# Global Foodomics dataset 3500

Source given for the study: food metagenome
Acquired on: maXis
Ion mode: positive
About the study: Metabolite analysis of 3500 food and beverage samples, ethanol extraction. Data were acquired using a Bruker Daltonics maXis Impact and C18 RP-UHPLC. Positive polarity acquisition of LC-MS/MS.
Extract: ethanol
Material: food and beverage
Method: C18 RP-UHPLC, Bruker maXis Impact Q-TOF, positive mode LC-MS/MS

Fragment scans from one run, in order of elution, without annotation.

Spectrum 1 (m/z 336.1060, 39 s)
strong (>30%): 336.107
medium (5-30%): 174.051 147.045 127.039
weak (<5%): 162.058 145.052

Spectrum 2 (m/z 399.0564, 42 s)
strong (>30%): 183.030 179.034
medium (5-30%): 236.089 225.042 218.087 207.029 195.028 188.072 184.033 180.036 175.024 165.020 157.015 136.035

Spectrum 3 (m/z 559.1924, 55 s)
strong (>30%): 188.071
medium (5-30%): 205.097 189.074 146.060
weak (<5%): 206.101 159.092

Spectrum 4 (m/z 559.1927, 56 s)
strong (>30%): 188.071
medium (5-30%): 205.098 189.074 146.060
weak (<5%): 206.101 159.092

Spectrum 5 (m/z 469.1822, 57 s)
strong (>30%): 188.071
medium (5-30%): 205.098 189.074 146.060
weak (<5%): 159.092 144.080

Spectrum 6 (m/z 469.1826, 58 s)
strong (>30%): 188.071
medium (5-30%): 205.097 189.074 146.060
weak (<5%): 159.092 144.081

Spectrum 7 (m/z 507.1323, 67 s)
strong (>30%): 287.074
medium (5-30%): 288.077 269.063 243.047 227.054
weak (<5%): 153.015

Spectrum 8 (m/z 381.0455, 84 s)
strong (>30%): 207.028
medium (5-30%): 208.032 157.012 151.036 147.045
weak (<5%): 381.050 179.036 175.025 119.050

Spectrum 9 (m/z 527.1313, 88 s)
strong (>30%): 147.044
medium (5-30%): 413.079 395.069 377.057 349.061 333.030 331.049 307.052 257.033 239.021 190.050 148.049 119.050
weak (<5%): 315.019 289.037

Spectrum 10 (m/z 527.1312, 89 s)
strong (>30%): 147.044
medium (5-30%): 413.076 395.066 333.029 331.050 257.031 239.022 148.048 119.048
weak (<5%): 377.053 307.052 221.011 190.052

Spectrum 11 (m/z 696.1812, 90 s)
strong (>30%): 361.090 147.044
medium (5-30%): 362.093 215.052 169.026 148.048
weak (<5%): 343.079 339.109

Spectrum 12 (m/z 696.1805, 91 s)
strong (>30%): 361.090 147.044
medium (5-30%): 362.093 343.079 215.053 169.026 148.048
weak (<5%): 339.108

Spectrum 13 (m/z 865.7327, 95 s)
strong (>30%): 715.154 147.044
medium (5-30%): 716.157 697.148 148.048
weak (<5%): 733.166 717.154 527.134

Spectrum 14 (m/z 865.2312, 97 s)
strong (>30%): 715.153 147.044
medium (5-30%): 716.156 527.139 413.077 148.048
weak (<5%): 733.157 717.162 569.112 541.093 358.088

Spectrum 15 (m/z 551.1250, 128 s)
strong (>30%): 163.039
medium (5-30%): 429.071 411.062 273.029 195.088 164.043 135.046
weak (<5%): 423.079 405.073 249.031 231.019 145.030

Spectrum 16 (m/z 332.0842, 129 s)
strong (>30%): 327.074 163.039 149.061 135.043
medium (5-30%): 328.084 237.029 225.045 219.016 207.031 177.009 164.043 158.997 146.995 145.029 117.033 116.986 105.034 98.975
weak (<5%): 309.069 267.034 195.017 110.978

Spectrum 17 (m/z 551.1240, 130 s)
strong (>30%): 163.039
medium (5-30%): 429.071 411.063 273.031 195.088 164.042
weak (<5%): 447.076 405.071 374.076 249.026 231.020 145.029 135.045

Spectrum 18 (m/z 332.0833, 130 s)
strong (>30%): 327.075 163.040 149.060
medium (5-30%): 309.065 237.029 225.044 219.020 207.041 201.007 183.035 177.009 164.041 158.997 145.027 136.049 135.045 117.035 116.987 110.974 105.035 98.974 91.054

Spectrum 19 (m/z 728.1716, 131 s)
strong (>30%): 377.085 163.039
medium (5-30%): 378.088 374.076 355.103
weak (<5%): 164.042

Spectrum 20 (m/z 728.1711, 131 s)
strong (>30%): 377.085 163.039
medium (5-30%): 378.088 355.104
weak (<5%): 374.076 164.042

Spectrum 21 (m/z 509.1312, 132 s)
strong (>30%): 163.039
medium (5-30%): 429.073 411.058 393.049 327.077 273.031 164.043 145.026 135.045 117.030
weak (<5%): 430.066 423.074 406.071 341.059 267.038 255.017 249.027 238.007 203.021

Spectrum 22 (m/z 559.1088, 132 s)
strong (>30%): 163.039
medium (5-30%): 410.023 409.023 378.992 164.041 135.045
weak (<5%): 427.033 391.012 373.003 363.013 330.990 293.097 252.983 145.027

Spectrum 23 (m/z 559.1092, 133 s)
strong (>30%): 163.039
medium (5-30%): 409.023 378.992 377.084 164.042 145.028 135.045
weak (<5%): 557.179 427.037 379.991 363.020 330.988 293.103 252.982 177.054

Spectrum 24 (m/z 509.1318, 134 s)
strong (>30%): 163.039
medium (5-30%): 429.064 423.086 411.060 327.065 273.018 164.041 161.012 145.028 135.041
weak (<5%): 405.064 255.017

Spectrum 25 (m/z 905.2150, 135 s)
strong (>30%): 747.144 551.625 551.122 374.076 163.039
medium (5-30%): 748.148 585.113 567.100 552.623 552.125 429.073 383.079 375.080 164.042
weak (<5%): 749.156 603.124 586.116 411.058 405.066

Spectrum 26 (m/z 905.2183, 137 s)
strong (>30%): 551.624 551.122 374.077 163.040
medium (5-30%): 748.140 747.144 586.119 585.115 552.127 383.079 375.077 164.043
weak (<5%): 603.124 567.107 411.056

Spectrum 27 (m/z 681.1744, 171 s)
strong (>30%): 352.082 147.045
medium (5-30%): 622.025 355.079 354.083 353.087 337.107 219.034 190.033
weak (<5%): 271.057 148.046

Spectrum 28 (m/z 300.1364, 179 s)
strong (>30%): 184.073 124.999 117.070
medium (5-30%): 118.074 115.053 86.098
weak (<5%): 300.139 185.078 116.058 91.055

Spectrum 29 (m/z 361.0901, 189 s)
strong (>30%): 361.088 179.107 147.043
medium (5-30%): 343.082 257.032 215.054 198.118 197.119 197.043 179.031 169.027 151.116 148.048 135.116 133.102 124.993 119.051
weak (<5%): 221.014 189.005 161.098

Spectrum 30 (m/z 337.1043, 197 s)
strong (>30%): 163.039
medium (5-30%): 164.043 147.044 145.029 135.045
weak (<5%): 117.033

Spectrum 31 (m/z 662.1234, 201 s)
strong (>30%): 347.096
medium (5-30%): 622.025 381.071 363.061 348.098 319.045 145.047 127.040
weak (<5%): 447.117 411.022 393.013 344.085 339.050 315.039 237.028 219.017 97.029

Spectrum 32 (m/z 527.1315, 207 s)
strong (>30%): 147.044
medium (5-30%): 525.158 481.168 413.075 395.064 377.055 257.037 239.021 149.059 148.048 119.048
weak (<5%): 405.074 396.066 311.113 205.123 203.007 195.006 91.054

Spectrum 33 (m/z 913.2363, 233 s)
strong (>30%): 457.122 328.079 179.049
medium (5-30%): 459.121 458.125 382.089 329.081 311.052 308.091 274.103 225.051 221.005 199.072 162.022 145.061
weak (<5%): 383.091 330.077 294.092 253.046 233.059 184.025 108.081

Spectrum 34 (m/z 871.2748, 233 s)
strong (>30%): 457.122 328.079 179.049
medium (5-30%): 459.121 458.125 382.089 330.074 329.081 311.053 308.092 274.103 253.049 225.052 221.006 199.072 184.024 162.023 145.061
weak (<5%): 294.092 233.061 226.055 108.080

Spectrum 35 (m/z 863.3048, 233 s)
strong (>30%): 457.122 328.079 225.052 179.048
medium (5-30%): 459.118 458.125 382.088 330.076 329.082 311.051 308.095 294.091 274.102 253.046 233.058 221.004 199.070 180.054 145.061
weak (<5%): 467.156 184.027 162.020

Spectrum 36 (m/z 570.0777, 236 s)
strong (>30%): 395.029 377.020 325.033 303.050
medium (5-30%): 529.094 527.048 521.058 503.049 487.084 419.029 396.031 378.021 359.009 324.026 304.054 271.043
weak (<5%): 545.056 522.062 443.028 305.055 159.028 127.040

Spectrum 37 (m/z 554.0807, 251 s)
strong (>30%): 379.035 361.026 309.037 303.049 287.055
medium (5-30%): 513.099 505.065 487.054 471.092 380.035 362.032 343.013 308.032 304.052 288.056 271.043 145.051 127.040
weak (<5%): 514.105 511.053 227.051 159.030

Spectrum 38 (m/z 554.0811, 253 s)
strong (>30%): 309.036 308.033 303.051 287.054 271.042
medium (5-30%): 513.100 505.057 471.091 379.033 362.022 361.025 324.998 304.050 288.058 167.040 159.031 127.043

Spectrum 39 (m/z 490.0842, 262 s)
strong (>30%): 242.030 194.028 169.031
medium (5-30%): 490.084 244.028 243.033 231.044 215.019 195.030 177.032 130.050
weak (<5%): 306.075 184.024 179.050 170.037 149.039

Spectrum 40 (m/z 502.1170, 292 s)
strong (>30%): 192.996 165.001
medium (5-30%): 310.052 210.023 194.996 193.999 166.999 166.005 149.005 137.005
weak (<5%): 502.119 284.072 111.048 91.053

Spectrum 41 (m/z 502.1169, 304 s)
strong (>30%): 192.995 165.000
medium (5-30%): 310.053 193.998 166.004 149.005 137.006
weak (<5%): 211.007 166.998

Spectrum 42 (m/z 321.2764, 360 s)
strong (>30%): 209.151
medium (5-30%): 321.279 210.153 139.076
weak (<5%): 170.984

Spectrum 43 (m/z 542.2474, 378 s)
strong (>30%): 335.258 207.998
medium (5-30%): 542.251 471.185 455.220 336.261 209.002 120.966 110.021
weak (<5%): 472.177 195.003 172.955 121.102 109.098 95.090 93.070 81.070

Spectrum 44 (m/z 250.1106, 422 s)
strong (>30%): 218.994 200.983 190.962 172.952 154.942 136.931 118.922
medium (5-30%): 246.989 237.003 228.980 208.974 182.974 164.964 95.086
weak (<5%): 210.970 192.963 119.085 117.070 105.047 93.070 91.055 79.057

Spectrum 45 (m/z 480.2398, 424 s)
strong (>30%): 335.259 148.997
medium (5-30%): 336.262 218.996 135.118 121.101 109.101 95.086
weak (<5%): 335.192 317.180 261.224 223.033 201.053 183.044 155.010 149.135 127.014 123.117 93.069 79.057

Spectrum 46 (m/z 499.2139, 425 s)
strong (>30%): 335.190 317.179 218.994 184.074
medium (5-30%): 499.218 497.345 496.342 471.186 425.179 336.196 318.179 275.019 257.009 239.000 220.989 200.984 190.962 185.074 182.973 164.959 124.999 104.108

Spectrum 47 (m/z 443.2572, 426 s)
strong (>30%): 183.043 155.010 98.985
medium (5-30%): 261.225 184.046
weak (<5%): 187.148 161.134 137.134

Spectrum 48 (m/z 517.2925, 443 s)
strong (>30%): 391.283 317.249 201.052 165.129 127.015 98.984
medium (5-30%): 392.289 373.278 361.276 347.262 337.276 336.265 335.256 335.168 318.250 275.201 272.976 254.972 166.129 135.079 121.100 119.085

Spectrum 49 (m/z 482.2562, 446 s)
strong (>30%): 337.274 148.998
medium (5-30%): 338.278 95.086
weak (<5%): 473.196 337.207 263.237 257.011 218.993 183.043 155.011 127.015 123.116 121.101 109.101 105.070 81.070

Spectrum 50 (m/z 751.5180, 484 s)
strong (>30%): 751.519
medium (5-30%): 184.073
weak (<5%): 749.504 630.562 149.002

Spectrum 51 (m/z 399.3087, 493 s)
strong (>30%): 399.310
medium (5-30%): 231.076 175.016

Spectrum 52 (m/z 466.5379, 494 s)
strong (>30%): 466.535
medium (5-30%): 339.288 338.279
weak (<5%): 340.296 183.042 121.101

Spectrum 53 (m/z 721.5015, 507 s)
strong (>30%): 721.508
medium (5-30%): 599.497 596.474 595.465 578.528 577.519
weak (<5%): 719.465 623.502 600.501 579.528 575.504 465.240 335.260 308.296 265.253 261.217 148.998

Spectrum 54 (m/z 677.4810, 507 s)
strong (>30%): 677.482
weak (<5%): 577.520 576.502 184.074 109.105

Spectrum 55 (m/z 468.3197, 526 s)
strong (>30%): 466.536
medium (5-30%): 342.309 341.305 183.042 155.011 127.015 98.984
weak (<5%): 201.053

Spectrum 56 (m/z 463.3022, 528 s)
strong (>30%): 341.306 263.127 155.011 127.016
medium (5-30%): 463.300 337.276 335.259 264.130 183.043 98.985

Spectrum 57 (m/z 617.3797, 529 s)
strong (>30%): 540.244 540.003 539.242 491.372
medium (5-30%): 558.019 519.401 492.379 477.993 475.993 455.989 415.968 413.977 393.968 331.952 263.235 183.041 173.119 155.108 109.101
weak (<5%): 541.247 337.278 95.087

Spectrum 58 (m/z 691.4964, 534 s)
strong (>30%): 691.497
medium (5-30%): 688.481 595.474 549.481 263.167
weak (<5%): 563.498

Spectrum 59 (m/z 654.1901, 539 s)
strong (>30%): 596.169 595.174 594.168
medium (5-30%): 654.190 597.177 522.133 521.142 520.137 494.153 337.107
weak (<5%): 651.484 537.169 529.398 523.136 496.156 495.159

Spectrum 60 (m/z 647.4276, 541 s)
strong (>30%): 522.425 521.421
medium (5-30%): 523.425 337.276 263.239 241.181 183.043 167.143 149.133
weak (<5%): 121.100 81.069

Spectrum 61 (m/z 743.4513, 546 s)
strong (>30%): 617.440 599.433 337.275 307.281 306.281 263.162 184.073
medium (5-30%): 618.449 603.530 601.520 600.512 600.437 599.494 338.277 337.202 281.174 264.166 235.169 217.160 189.163 148.998 123.045

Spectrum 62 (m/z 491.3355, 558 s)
strong (>30%): 491.336 263.125
medium (5-30%): 264.130
weak (<5%): 199.133 183.102 180.076 111.083 107.085

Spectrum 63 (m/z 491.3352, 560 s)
strong (>30%): 491.334 263.126
medium (5-30%): 264.129 111.080
weak (<5%): 183.104
